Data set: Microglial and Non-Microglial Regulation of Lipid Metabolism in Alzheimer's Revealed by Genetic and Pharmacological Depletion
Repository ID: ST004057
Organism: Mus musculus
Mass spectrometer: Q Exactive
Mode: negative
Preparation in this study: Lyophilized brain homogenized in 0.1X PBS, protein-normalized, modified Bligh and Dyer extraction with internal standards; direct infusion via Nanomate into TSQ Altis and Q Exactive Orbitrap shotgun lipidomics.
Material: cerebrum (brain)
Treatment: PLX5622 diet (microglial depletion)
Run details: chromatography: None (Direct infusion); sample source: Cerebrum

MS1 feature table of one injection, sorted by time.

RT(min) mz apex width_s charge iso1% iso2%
3.32 623.571 1.3e4 7 - - -
3.32 586.494 1.3e4 9 - - -
3.33 876.428 3.0e4 3 - - -
3.33 939.091 1.9e4 10 - - -
3.33 788.972 1.6e4 7 - - -
3.34 575.955 1.4e4 4 - - -
3.38 984.824 6.0e4 5 - - -
3.38 726.499 5.4e4 2 - - -
3.38 905.619 4.7e4 5 - - -
3.38 983.843 4.5e4 3 - - -
3.38 833.551 4.1e4 5 - - -
3.38 660.446 3.8e4 3 - - -
3.38 699.494 3.6e4 8 - - -
3.38 665.438 3.4e4 5 - - -
3.38 782.432 3.1e4 5 - - -
3.38 917.486 2.9e4 5 1 55 -
3.38 716.521 2.6e4 5 - - -
3.38 711.475 2.5e4 5 - - -
3.38 870.620 2.4e4 5 - - -
3.38 813.732 2.4e4 2 - - -
3.38 791.937 2.2e4 14 - - -
3.38 785.700 2.0e4 5 - - -
3.38 586.349 2.0e4 7 - - -
3.38 617.330 1.8e4 3 - - -
3.38 613.300 1.8e4 5 - - -
3.38 876.585 1.8e4 5 - - -
3.38 976.926 1.8e4 8 - - -
3.38 730.546 1.6e4 6 - - -
3.38 643.381 6.3e4 3 - - -
3.38 814.559 6.3e4 5 - - -
3.38 723.495 5.8e4 5 - - -
3.38 723.476 5.3e4 4 2 99 -
3.38 713.492 5.0e4 5 2 83 -
3.38 842.588 4.9e4 4 - - -
3.38 721.335 4.8e4 5 1 53 -
3.38 764.522 4.8e4 4 - - -
3.38 991.913 4.4e4 3 - - -
3.38 741.941 4.3e4 5 - - -
3.38 913.528 4.1e4 4 - - -
3.38 778.573 3.5e4 5 - - -
3.38 587.319 3.4e4 5 - - -
3.38 983.811 3.3e4 4 - - -
3.38 809.430 3.2e4 8 2 106 -
3.38 562.518 3.2e4 5 - - -
3.38 805.519 3.1e4 5 - - -
3.38 795.515 2.9e4 10 - - -
3.38 733.413 2.8e4 4 - - -
3.38 722.970 2.7e4 4 - - -
3.38 639.461 2.7e4 5 - - -
3.38 956.921 2.6e4 5 - - -
3.38 686.855 2.6e4 8 - - -
3.38 759.477 2.6e4 4 - - -
3.38 997.825 2.5e4 5 - - -
3.38 744.552 2.5e4 5 - - -
3.38 974.552 2.4e4 5 - - -
3.38 589.461 2.4e4 4 - - -
3.38 582.516 2.3e4 5 - - -
3.38 893.618 2.3e4 10 - - -
3.38 973.123 2.3e4 3 - - -
3.38 746.468 2.2e4 4 - - -
3.38 874.928 2.2e4 10 - - -
3.38 575.316 2.0e4 3 - - -
3.38 678.906 1.8e4 4 - - -
3.38 822.524 1.8e4 7 - - -
3.38 614.463 1.8e4 5 - - -
3.38 795.442 1.8e4 8 - - -
3.38 683.499 1.8e4 6 - - -
3.38 872.635 1.7e4 4 - - -
3.38 981.841 1.7e4 5 - - -
3.38 607.456 1.6e4 3 - - -
3.40 773.530 5.8e4 8 1 45 -
3.40 591.476 5.0e4 5 1 51 -
3.40 650.402 4.1e4 5 - - -
3.40 861.231 2.9e4 4 - - -
3.40 710.970 2.6e4 4 - - -
3.40 802.406 2.3e4 5 - - -
3.40 913.579 2.1e4 9 - - -
3.40 584.355 2.0e4 7 - - -
3.40 587.550 2.0e4 5 - - -
3.40 803.561 1.8e4 14 - - -
3.40 655.419 1.7e4 6 - - -
3.40 771.476 1.7e4 7 - - -
3.40 720.516 1.7e4 10 - - -
3.40 809.612 1.6e4 4 - - -
3.40 728.511 1.6e4 10 - - -
3.40 817.501 1.5e4 4 - - -
3.40 577.453 1.3e4 4 - - -
3.40 982.860 1.3e4 4 - - -
3.42 724.986 6.1e4 5 2 84 -
3.42 747.477 6.0e4 5 - - -
3.42 760.485 5.4e4 5 - - -
3.42 772.526 5.1e4 5 - - -
3.42 834.567 4.0e4 6 - - -
3.42 813.547 3.6e4 18 - - -
3.42 550.518 3.4e4 6 - - -
3.42 742.537 3.0e4 5 - - -
3.42 905.827 3.0e4 6 - - -
3.42 623.571 2.3e4 4 - - -
3.42 838.539 2.2e4 12 - - -
3.42 796.510 2.1e4 4 - - -
3.42 789.528 1.9e4 5 - - -
3.42 794.568 1.5e4 5 - - -
3.43 970.937 3.3e4 6 - - -
3.43 983.080 2.4e4 16 - - -
3.43 850.521 2.1e4 6 - - -
3.46 880.509 1.4e4 6 - - -
3.46 566.952 1.1e4 7 - - -
3.47 578.273 5.0e4 5 - - -
3.47 780.527 2.7e4 4 - - -
3.47 658.938 2.5e4 3 - - -
3.47 711.435 2.2e4 3 - - -
3.47 587.502 2.1e4 6 - - -
3.47 605.455 1.5e4 7 - - -
3.47 637.445 1.2e4 4 - - -
3.47 908.844 1.1e4 4 - - -
3.47 785.490 1.0e4 4 - - -
3.48 992.417 2.5e4 6 - - -
3.48 668.961 1.4e4 7 - - -
3.49 746.970 1.4e4 3 - - -
3.49 867.930 1.2e4 6 - - -
3.49 602.427 1.1e4 4 - - -
3.50 876.585 1.1e4 4 - - -
3.51 907.532 1.6e4 4 - - -
3.52 559.471 2.2e4 8 - - -
3.52 976.782 2.0e4 7 - - -
3.52 679.358 1.4e4 7 - - -
3.57 684.942 2.4e4 5 - - -
3.57 746.468 2.1e4 9 - - -
3.57 575.316 1.7e4 7 - - -
3.57 719.398 1.6e4 5 - - -
3.57 801.545 1.1e4 6 - - -
3.58 829.460 1.5e4 5 - - -
3.58 785.701 1.5e4 11 - - -
3.58 999.116 1.3e4 4 - - -
3.59 812.541 6.3e4 9 - - -
3.59 732.480 5.9e4 4 - - -
3.59 749.530 4.1e4 8 - - -
3.59 808.568 3.1e4 4 - - -
3.59 836.577 2.7e4 7 - - -
3.59 660.551 2.6e4 8 - - -
3.59 614.463 2.5e4 19 - - -
3.59 974.552 2.4e4 6 - - -
3.59 700.415 2.4e4 4 - - -
3.59 655.309 2.0e4 3 - - -
3.59 914.531 1.9e4 8 - - -
3.59 973.123 1.8e4 3 - - -
3.59 721.461 1.8e4 6 - - -
3.59 902.636 1.8e4 7 - - -
3.59 655.456 1.7e4 4 - - -
3.59 664.426 1.7e4 10 - - -
3.59 911.559 1.7e4 4 - - -
3.59 555.439 1.6e4 7 - - -
3.59 976.927 1.6e4 3 - - -
3.59 879.604 6.0e4 11 - - -
3.59 718.464 5.8e4 9 - - -
3.59 643.445 4.4e4 4 - - -
3.59 835.586 4.0e4 8 - - -
3.59 550.518 4.0e4 5 - - -
3.59 917.486 3.3e4 4 - - -
3.59 793.435 3.2e4 4 - - -
3.59 667.942 3.1e4 4 - - -
3.59 741.940 3.0e4 10 - - -
3.59 712.484 3.0e4 5 - - -
3.59 600.511 2.9e4 7 - - -
3.59 874.605 2.3e4 7 - - -
3.60 684.539 6.0e4 8 1 52 -
3.60 812.540 5.7e4 2 - - -
3.60 751.544 5.2e4 3 - - -
3.60 776.555 3.3e4 6 - - -
3.60 794.567 2.8e4 4 - - -
3.60 562.518 2.5e4 5 - - -
3.60 981.842 2.5e4 7 - - -
3.60 889.482 2.3e4 3 - - -
3.60 730.545 2.0e4 4 - - -
3.60 813.732 1.9e4 9 - - -
3.60 968.845 1.8e4 3 - - -
3.63 717.939 3.1e4 9 - - -
3.63 809.431 2.6e4 6 - - -
3.63 750.935 2.4e4 12 - - -
3.64 975.919 5.9e4 5 - - -
3.64 813.547 5.5e4 4 - - -
3.64 772.986 5.2e4 10 2 151 -
3.64 650.401 5.1e4 9 1 41 -
3.64 713.993 4.7e4 5 - - -
3.64 575.466 4.4e4 9 - - -
3.64 581.513 4.4e4 9 1 38 -
3.64 826.432 4.4e4 5 - - -
3.64 558.953 4.3e4 4 - - -
3.64 710.467 4.2e4 4 2 69 -
3.64 734.469 4.2e4 4 - - -
3.64 560.453 4.1e4 15 - - -
3.64 941.918 4.1e4 5 - - -
3.64 758.531 3.9e4 5 - - -
3.64 580.962 3.7e4 5 - - -
3.64 743.439 3.6e4 5 - - -
3.64 691.943 3.5e4 7 - - -
3.64 728.511 3.5e4 8 - - -
3.64 727.545 3.4e4 8 - - -
3.64 968.941 3.2e4 5 - - -
3.64 784.484 3.0e4 5 2 123 -
